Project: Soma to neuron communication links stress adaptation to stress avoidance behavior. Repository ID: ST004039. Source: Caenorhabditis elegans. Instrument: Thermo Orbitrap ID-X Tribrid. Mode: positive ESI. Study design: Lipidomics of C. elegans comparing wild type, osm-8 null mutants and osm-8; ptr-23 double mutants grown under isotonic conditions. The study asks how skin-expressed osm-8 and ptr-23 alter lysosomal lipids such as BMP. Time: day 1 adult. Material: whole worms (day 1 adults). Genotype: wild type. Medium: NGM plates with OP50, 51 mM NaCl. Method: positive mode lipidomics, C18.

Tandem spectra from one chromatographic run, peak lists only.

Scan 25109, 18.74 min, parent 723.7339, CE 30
mz = { 88.1119, 250.2532 };
int = { 100, 5 };

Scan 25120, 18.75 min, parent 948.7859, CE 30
mz = { 124.3166, 135.1170, 252.9292, 348.3522 };
int = { 85, 100, 87, 71 };

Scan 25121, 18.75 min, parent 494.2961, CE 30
mz = { 85.5775, 87.3121, 102.1277, 459.9402 };
int = { 75, 78, 100, 73 };

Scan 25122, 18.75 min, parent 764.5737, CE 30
mz = { 88.1125, 102.1274, 207.0027, 462.3631 };
int = { 7, 100, 5, 8 };

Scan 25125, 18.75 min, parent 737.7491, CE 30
mz = { 88.5222, 102.1275, 250.2533, 295.1687 };
int = { 3, 100, 3, 2 };

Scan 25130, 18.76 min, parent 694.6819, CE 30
mz = { 88.1119, 220.9086, 409.3309, 508.8675 };
int = { 33, 27, 100, 26 };

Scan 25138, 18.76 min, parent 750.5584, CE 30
mz = { 88.1119, 90.7474, 102.9707, 471.8824 };
int = { 100, 3, 3, 3 };

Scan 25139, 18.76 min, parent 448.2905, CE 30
mz = { 50.4101, 59.0604, 63.1072, 88.1120, 129.3655, 218.8694 };
int = { 10, 14, 10, 100, 11, 12 };

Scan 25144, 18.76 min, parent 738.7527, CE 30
mz = { 102.1276, 103.1309, 121.4666, 178.8703, 292.6350 };
int = { 100, 9, 6, 5, 6 };

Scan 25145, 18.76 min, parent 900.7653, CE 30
mz = { 95.0854, 121.1010, 149.1330, 287.2349, 513.5369, 561.4908, 590.2037, 802.9001 };
int = { 51, 58, 59, 67, 57, 100, 50, 49 };

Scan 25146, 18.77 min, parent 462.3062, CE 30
mz = { 88.1120, 92.9002, 102.1276, 351.3609 };
int = { 100, 25, 76, 28 };

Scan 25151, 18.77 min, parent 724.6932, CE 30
mz = { 88.1119, 89.1158, 250.2535, 310.1524, 358.8522, 401.9756 };
int = { 100, 9, 3, 3, 2, 3 };

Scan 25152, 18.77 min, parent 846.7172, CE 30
mz = { 149.0451, 150.0491, 155.9288, 184.0731, 221.0850, 225.0436, 239.0972, 295.1071, 299.0589, 369.1226, 448.2301 };
int = { 15, 7, 7, 100, 31, 20, 21, 11, 19, 9, 8 };

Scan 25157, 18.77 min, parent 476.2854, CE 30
mz = { 81.1986, 88.1119, 112.6875, 218.8717, 312.7256 };
int = { 34, 100, 30, 33, 35 };

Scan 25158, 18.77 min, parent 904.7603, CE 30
mz = { 95.0856, 97.1009, 109.1015, 121.1014, 184.0741, 254.7849, 293.2109, 356.3542, 402.0141, 493.3976, 575.4966, 577.6531, 754.4161 };
int = { 77, 74, 70, 66, 68, 43, 100, 41, 44, 45, 59, 51, 48 };

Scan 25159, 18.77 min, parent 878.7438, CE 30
mz = { 95.0853, 121.1011, 184.0733, 261.2221, 527.0788, 559.4681, 640.0704 };
int = { 80, 61, 100, 43, 51, 84, 49 };

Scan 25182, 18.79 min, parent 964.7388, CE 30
mz = { 211.1763, 258.0064, 477.1433, 536.3474 };
int = { 100, 83, 88, 79 };

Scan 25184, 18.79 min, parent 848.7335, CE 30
mz = { 95.0852, 96.1108, 97.1015, 109.0758, 121.1008, 149.0454, 184.0729, 225.0436, 297.7076, 366.9286, 506.5844, 549.4954 };
int = { 76, 38, 41, 39, 39, 41, 100, 44, 39, 39, 41, 36 };

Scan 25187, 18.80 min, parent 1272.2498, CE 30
mz = { 164.1644, 184.0724, 185.2029, 639.5737 };
int = { 100, 85, 90, 89 };

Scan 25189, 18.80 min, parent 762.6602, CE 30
mz = { 83.3374, 112.4212, 184.0727, 289.7003 };
int = { 78, 71, 100, 74 };

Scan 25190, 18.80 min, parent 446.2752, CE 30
mz = { 88.1119, 102.1275, 353.3613, 365.8260 };
int = { 100, 29, 12, 12 };

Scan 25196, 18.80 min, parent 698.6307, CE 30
mz = { 238.2530, 250.2527, 251.2365, 266.2835, 268.2634, 278.2841, 279.2673, 286.2738, 296.2946, 314.3053, 644.6342, 662.6437, 680.6545, 681.6590 };
int = { 4, 21, 8, 3, 47, 16, 7, 20, 37, 15, 6, 28, 100, 7 };

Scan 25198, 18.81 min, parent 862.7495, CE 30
mz = { 95.0853, 109.1007, 123.0329, 131.0860, 184.0744, 549.4861, 559.4700, 587.4988 };
int = { 46, 40, 28, 30, 100, 39, 42, 51 };

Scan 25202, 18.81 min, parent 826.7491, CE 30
mz = { 88.1120, 107.0854, 184.0735, 245.1619 };
int = { 100, 10, 30, 12 };

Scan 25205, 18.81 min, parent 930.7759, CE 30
mz = { 102.1281, 104.9606, 121.1012, 123.1174, 293.2138, 601.5201 };
int = { 100, 61, 76, 95, 69, 83 };

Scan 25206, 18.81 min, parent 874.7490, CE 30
mz = { 109.1015, 128.9081, 182.8348, 184.0731, 571.4682, 867.3891 };
int = { 9, 7, 7, 100, 12, 8 };

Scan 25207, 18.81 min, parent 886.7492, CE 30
mz = { 95.0854, 119.0862, 121.1010, 131.0862, 175.1496, 410.2939, 573.4912 };
int = { 100, 70, 50, 50, 42, 42, 83 };

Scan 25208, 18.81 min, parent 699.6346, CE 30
mz = { 250.2530, 251.2571, 268.2634, 269.2668, 278.2842, 286.2744, 287.2769, 296.2947, 297.2983, 314.3051, 645.6388, 663.6473, 680.6571, 681.6579 };
int = { 19, 8, 41, 18, 13, 15, 7, 30, 16, 10, 7, 31, 15, 100 };

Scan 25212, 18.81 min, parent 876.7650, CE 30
mz = { 95.0853, 121.1019, 184.0731, 185.0768, 495.2092, 559.4649, 561.4908, 599.5035 };
int = { 4, 5, 100, 9, 4, 3, 12, 6 };

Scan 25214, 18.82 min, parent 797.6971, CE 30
mz = { 138.0670, 184.0739, 186.0645, 277.8443, 292.0472, 532.8719 };
int = { 66, 100, 66, 89, 59, 64 };

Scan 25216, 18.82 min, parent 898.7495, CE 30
mz = { 135.1180, 184.0736, 408.8856, 414.2544, 581.4254, 585.4835, 604.5319, 703.0943, 810.6238, 824.6512 };
int = { 39, 100, 37, 36, 33, 61, 42, 37, 64, 36 };

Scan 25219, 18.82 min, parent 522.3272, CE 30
mz = { 66.8040, 88.1120, 167.6823, 462.5808 };
int = { 34, 100, 35, 29 };

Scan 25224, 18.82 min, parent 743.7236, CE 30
mz = { 89.9424, 127.1582, 621.9352, 662.6393, 680.6570 };
int = { 37, 48, 42, 62, 100 };

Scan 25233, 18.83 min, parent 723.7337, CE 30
mz = { 88.1120, 99.2421, 132.6821, 155.1707, 265.3512, 384.4125 };
int = { 100, 16, 13, 16, 16, 12 };

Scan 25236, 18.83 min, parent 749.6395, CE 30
mz = { 81.4799, 88.1119, 101.0809, 193.6168, 279.8883 };
int = { 8, 100, 9, 8, 8 };

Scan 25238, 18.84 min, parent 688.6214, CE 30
mz = { 89.0598, 112.9199, 133.0862, 237.7719, 564.5077, 688.6309 };
int = { 33, 11, 36, 13, 15, 100 };

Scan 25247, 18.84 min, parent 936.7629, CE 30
mz = { 105.0699, 109.1010, 117.0699, 119.0856, 121.1010, 131.0860, 133.1008, 135.1165, 145.1013, 159.1171, 184.0742, 201.1639, 339.2909, 623.5074 };
int = { 70, 60, 59, 100, 62, 82, 66, 53, 65, 81, 92, 60, 55, 51 };

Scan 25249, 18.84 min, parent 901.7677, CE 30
mz = { 100.9994, 184.0746, 210.8304 };
int = { 61, 100, 56 };

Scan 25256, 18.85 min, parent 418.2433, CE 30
mz = { 74.0964, 88.1119, 92.8970, 102.1279 };
int = { 26, 100, 19, 21 };

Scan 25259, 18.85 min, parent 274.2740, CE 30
mz = { 161.0535, 211.1346, 274.2739 };
int = { 12, 13, 100 };

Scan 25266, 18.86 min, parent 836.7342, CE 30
mz = { 121.1013, 184.0737, 261.0931, 415.7377, 519.4378, 533.4590, 589.5201, 603.5385, 771.8498 };
int = { 49, 60, 41, 44, 84, 65, 100, 71, 43 };

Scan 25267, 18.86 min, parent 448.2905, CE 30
mz = { 59.0606, 74.0966, 88.1119, 238.1142 };
int = { 13, 18, 100, 10 };

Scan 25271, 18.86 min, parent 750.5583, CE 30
mz = { 82.2954, 88.1120, 107.1564, 113.6575, 138.8986, 246.1268, 422.6464 };
int = { 3, 100, 3, 3, 3, 3, 3 };

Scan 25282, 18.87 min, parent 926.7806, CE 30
mz = { 107.0858, 119.0855, 121.1014, 381.8027, 428.4316, 587.5056, 611.5031, 623.5098 };
int = { 87, 71, 88, 54, 62, 100, 67, 85 };

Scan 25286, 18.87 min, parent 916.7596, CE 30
mz = { 135.1169, 140.1609, 463.7549, 645.6781 };
int = { 100, 86, 92, 92 };

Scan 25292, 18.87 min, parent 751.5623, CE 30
mz = { 88.1119, 89.1153, 565.7130 };
int = { 100, 12, 6 };

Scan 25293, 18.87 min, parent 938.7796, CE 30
mz = { 121.1011, 131.0858, 219.1445, 267.2120, 285.2209, 325.0591, 601.5210 };
int = { 35, 33, 28, 44, 29, 23, 100 };

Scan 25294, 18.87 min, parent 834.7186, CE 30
mz = { 95.0855, 184.0731, 184.1984, 279.8158, 352.7840, 549.4365 };
int = { 45, 100, 30, 33, 41, 29 };

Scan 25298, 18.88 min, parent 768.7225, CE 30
mz = { 88.1119, 168.0663 };
int = { 100, 2 };

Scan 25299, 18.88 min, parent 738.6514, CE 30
mz = { 96.2716, 143.4655, 188.3833, 271.5910, 376.3515 };
int = { 76, 85, 100, 78, 72 };

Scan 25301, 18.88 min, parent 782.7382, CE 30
mz = { 102.1276, 146.1335, 184.0738, 248.8112, 468.4889 };
int = { 100, 4, 9, 4, 4 };

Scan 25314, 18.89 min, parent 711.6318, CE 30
mz = { 85.0645, 106.8928, 132.1651, 145.0307, 425.3561 };
int = { 55, 58, 62, 52, 100 };

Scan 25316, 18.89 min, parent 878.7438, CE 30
mz = { 95.0854, 97.1012, 107.0846, 109.1012, 184.0751, 214.2701, 575.5071 };
int = { 100, 41, 34, 70, 84, 38, 46 };

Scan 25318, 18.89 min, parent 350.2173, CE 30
mz = { 50.0342, 53.0657, 65.0294, 97.0644, 197.9342, 198.8309, 216.1389, 246.0525 };
int = { 74, 75, 75, 100, 80, 97, 78, 82 };

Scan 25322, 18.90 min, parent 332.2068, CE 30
mz = { 64.2484, 88.1120, 148.7863, 161.3772 };
int = { 71, 100, 68, 63 };

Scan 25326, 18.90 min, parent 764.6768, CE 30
mz = { 97.1003, 102.1274, 128.8591, 159.0461, 288.2745, 433.9120, 529.8605, 630.8925 };
int = { 4, 100, 5, 5, 5, 5, 4, 5 };

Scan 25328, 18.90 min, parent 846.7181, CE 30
mz = { 109.1011, 184.0732, 587.5168, 589.5002 };
int = { 6, 100, 4, 4 };

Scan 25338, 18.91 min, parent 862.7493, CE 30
mz = { 95.0857, 97.1013, 109.1010, 121.1010, 135.1167, 147.1164, 184.0735, 261.2221, 448.9788, 545.4513, 547.4792, 559.4764, 601.5177, 762.3150 };
int = { 66, 43, 59, 55, 41, 42, 73, 36, 38, 41, 74, 67, 100, 37 };

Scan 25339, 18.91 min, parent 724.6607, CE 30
mz = { 88.1120, 263.2094, 372.9001, 631.4517 };
int = { 100, 59, 72, 66 };

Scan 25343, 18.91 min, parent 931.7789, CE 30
mz = { 102.1280, 109.1014, 126.0980, 151.1117, 151.8208, 277.2168, 575.4978, 601.4844 };
int = { 100, 95, 60, 73, 67, 71, 80, 92 };

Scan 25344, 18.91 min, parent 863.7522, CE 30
mz = { 95.0853, 107.0854, 109.1014, 152.0767, 164.1638, 184.0725, 189.2452, 415.0564, 547.4750, 549.4859, 552.1249, 561.4885, 589.5240, 615.5227 };
int = { 59, 45, 44, 32, 41, 45, 34, 35, 62, 71, 43, 77, 100, 37 };

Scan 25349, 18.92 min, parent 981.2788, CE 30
mz = { 149.0450, 221.0844, 225.0430, 239.0945, 281.0508, 299.0613, 300.0591, 341.0191, 355.0708, 356.0727, 359.0291, 573.4865, 574.4892, 587.5126 };
int = { 68, 62, 51, 44, 63, 77, 36, 45, 67, 55, 89, 100, 45, 47 };

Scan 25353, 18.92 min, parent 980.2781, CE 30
mz = { 149.0455, 167.0548, 221.0851, 225.0428, 281.0517, 285.0110, 299.0628, 341.0197, 355.0707, 359.0271, 415.0345, 429.0878, 573.4913, 587.5057 };
int = { 47, 31, 58, 50, 75, 35, 92, 48, 94, 100, 47, 29, 41, 41 };

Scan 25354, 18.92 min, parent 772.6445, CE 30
mz = { 81.0699, 93.0697, 95.0855, 121.1016, 135.1167, 159.1174, 184.0732, 237.0345, 272.9781, 505.4230, 529.4292, 543.4468, 690.5775 };
int = { 26, 49, 52, 40, 80, 28, 100, 25, 27, 67, 32, 33, 30 };

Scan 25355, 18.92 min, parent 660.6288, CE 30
mz = { 73.8846, 88.1123, 89.0594, 109.1110, 164.1802, 410.4710, 627.2870, 655.6804, 660.6272 };
int = { 10, 12, 11, 10, 11, 12, 12, 10, 100 };

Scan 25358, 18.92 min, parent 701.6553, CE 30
mz = { 77.9523, 89.0598, 95.0854, 133.0857, 320.1431, 419.3101, 437.3643 };
int = { 48, 100, 95, 73, 51, 43, 48 };

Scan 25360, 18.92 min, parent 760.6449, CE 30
mz = { 81.0700, 89.0597, 95.0857, 109.1013, 123.1170, 133.0860, 135.1167, 184.0728, 437.3622, 461.3642, 463.3788, 465.3961, 491.4121, 517.4238 };
int = { 60, 50, 74, 62, 82, 52, 47, 86, 50, 53, 53, 72, 70, 100 };

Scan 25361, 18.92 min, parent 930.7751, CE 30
mz = { 102.1277, 121.1013, 184.0725, 227.2148, 293.2139, 386.1270, 631.4999, 679.1644, 711.2343 };
int = { 40, 57, 41, 43, 100, 40, 54, 39, 40 };

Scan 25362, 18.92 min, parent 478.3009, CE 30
mz = { 88.1119, 95.8665, 437.1570 };
int = { 100, 2, 2 };

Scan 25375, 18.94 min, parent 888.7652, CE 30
mz = { 95.0855, 105.0697, 107.0850, 109.1015, 121.1011, 135.1160, 159.1174, 201.1641, 202.1676, 261.2214, 287.2370, 549.4918, 585.4862, 708.6909 };
int = { 100, 49, 46, 66, 68, 53, 46, 52, 43, 43, 75, 80, 50, 56 };

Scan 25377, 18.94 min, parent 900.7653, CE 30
mz = { 95.0854, 97.1012, 121.1013, 135.1164, 184.0736, 202.7737, 259.2068, 285.2215, 325.2722, 338.9461, 418.7025, 452.5363, 563.5061, 594.2881 };
int = { 94, 41, 43, 52, 41, 35, 33, 39, 38, 30, 32, 35, 100, 37 };

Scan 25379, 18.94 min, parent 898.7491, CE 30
mz = { 95.0862, 109.1020, 121.1011, 135.1172, 184.0733, 325.2736, 561.4903, 587.5086 };
int = { 20, 26, 28, 26, 100, 26, 52, 29 };

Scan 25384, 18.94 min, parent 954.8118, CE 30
mz = { 131.0854, 360.9607, 544.2491, 547.4714, 603.5394 };
int = { 71, 68, 72, 79, 100 };

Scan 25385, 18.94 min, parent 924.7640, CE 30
mz = { 105.0698, 107.0850, 109.1009, 119.0855, 121.1012, 123.1176, 131.0854, 133.1006, 135.1163, 159.1170, 173.1333, 184.0725, 201.1633, 589.5193 };
int = { 53, 46, 49, 52, 81, 39, 100, 71, 48, 69, 45, 61, 66, 82 };

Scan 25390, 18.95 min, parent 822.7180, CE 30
mz = { 95.0856, 109.1010, 121.1021, 124.9167, 184.0723, 526.9456, 537.4510, 549.4831, 563.4917, 589.5157 };
int = { 80, 46, 54, 34, 100, 40, 49, 49, 74, 66 };

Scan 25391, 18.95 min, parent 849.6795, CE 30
mz = { 93.0699, 95.0853, 97.1012, 117.0698, 184.0737, 208.1249, 271.7890, 544.7794, 590.5199 };
int = { 46, 100, 63, 46, 69, 45, 41, 45, 54 };

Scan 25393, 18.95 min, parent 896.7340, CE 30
mz = { 184.0743, 527.6419, 832.8884, 883.1442 };
int = { 100, 71, 95, 82 };

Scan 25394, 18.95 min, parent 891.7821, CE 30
mz = { 95.0850, 109.1013, 121.1016, 123.1164, 135.1165, 149.1341, 184.0725, 467.4439, 575.5025, 587.4973, 589.4222, 665.4626, 747.5440, 751.6655 };
int = { 80, 92, 80, 43, 44, 48, 99, 46, 76, 41, 100, 61, 43, 84 };

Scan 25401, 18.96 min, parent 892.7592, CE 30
mz = { 95.0854, 97.1008, 107.0852, 109.1012, 117.0705, 121.1012, 131.0852, 135.1172, 149.1327, 184.0725, 261.2218, 467.4477, 589.5140, 751.6578 };
int = { 100, 45, 44, 64, 48, 36, 36, 40, 42, 63, 36, 46, 39, 83 };

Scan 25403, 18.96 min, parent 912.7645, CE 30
mz = { 105.0698, 107.0854, 109.1008, 119.0856, 121.1012, 131.0861, 133.1018, 135.1175, 145.1017, 173.1328, 184.0732, 201.1642, 593.4576, 599.5049 };
int = { 82, 62, 54, 100, 90, 63, 76, 82, 68, 59, 63, 70, 99, 81 };

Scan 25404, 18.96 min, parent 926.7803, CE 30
mz = { 109.1011, 133.1006, 162.8335, 177.0359, 184.0732, 201.1652, 367.4398, 433.3295, 589.5249, 607.7783 };
int = { 69, 100, 75, 78, 64, 82, 78, 61, 87, 95 };

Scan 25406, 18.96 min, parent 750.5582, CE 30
mz = { 88.1119, 108.3067, 144.2171 };
int = { 100, 3, 3 };

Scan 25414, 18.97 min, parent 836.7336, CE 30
mz = { 95.0856, 131.4831, 266.6350 };
int = { 100, 41, 38 };

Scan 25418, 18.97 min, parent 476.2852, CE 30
mz = { 74.0965, 88.1121, 102.1277, 153.0704 };
int = { 40, 100, 53, 33 };

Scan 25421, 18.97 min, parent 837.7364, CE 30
mz = { 117.1230, 184.0734, 314.8204, 441.3764, 561.4920 };
int = { 83, 97, 85, 79, 100 };

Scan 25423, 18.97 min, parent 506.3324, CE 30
mz = { 88.1121, 93.2516, 102.1275, 187.6617 };
int = { 100, 17, 28, 16 };

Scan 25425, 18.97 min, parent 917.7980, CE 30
mz = { 100.1546, 136.8506, 167.7341, 212.5011, 214.7006 };
int = { 98, 96, 99, 96, 100 };

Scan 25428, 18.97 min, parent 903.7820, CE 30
mz = { 95.0851, 121.1011, 135.1167, 263.7220, 268.9783, 293.2111, 330.1931 };
int = { 99, 100, 71, 57, 60, 94, 56 };

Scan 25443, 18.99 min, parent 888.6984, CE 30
mz = { 93.0696, 95.0854, 107.0858, 109.1013, 121.1011, 131.0854, 133.1015, 135.1173, 145.1012, 149.1323, 287.2371, 549.4893, 585.4879, 708.6871 };
int = { 48, 78, 48, 66, 69, 58, 50, 53, 47, 45, 63, 100, 76, 47 };

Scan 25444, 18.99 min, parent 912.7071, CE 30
mz = { 107.0856, 109.1011, 119.0855, 121.1015, 133.1009, 135.1171, 145.1018, 159.1166, 161.1323, 163.1489, 184.0740, 575.5028, 593.4590, 599.5050 };
int = { 82, 45, 58, 52, 67, 47, 42, 55, 79, 50, 78, 100, 63, 94 };

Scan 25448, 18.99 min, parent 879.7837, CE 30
mz = { 95.0858, 109.1011, 111.1171, 121.1017, 135.1169, 549.4875, 561.4827, 563.5028, 587.5059 };
int = { 80, 57, 35, 27, 44, 100, 42, 32, 64 };
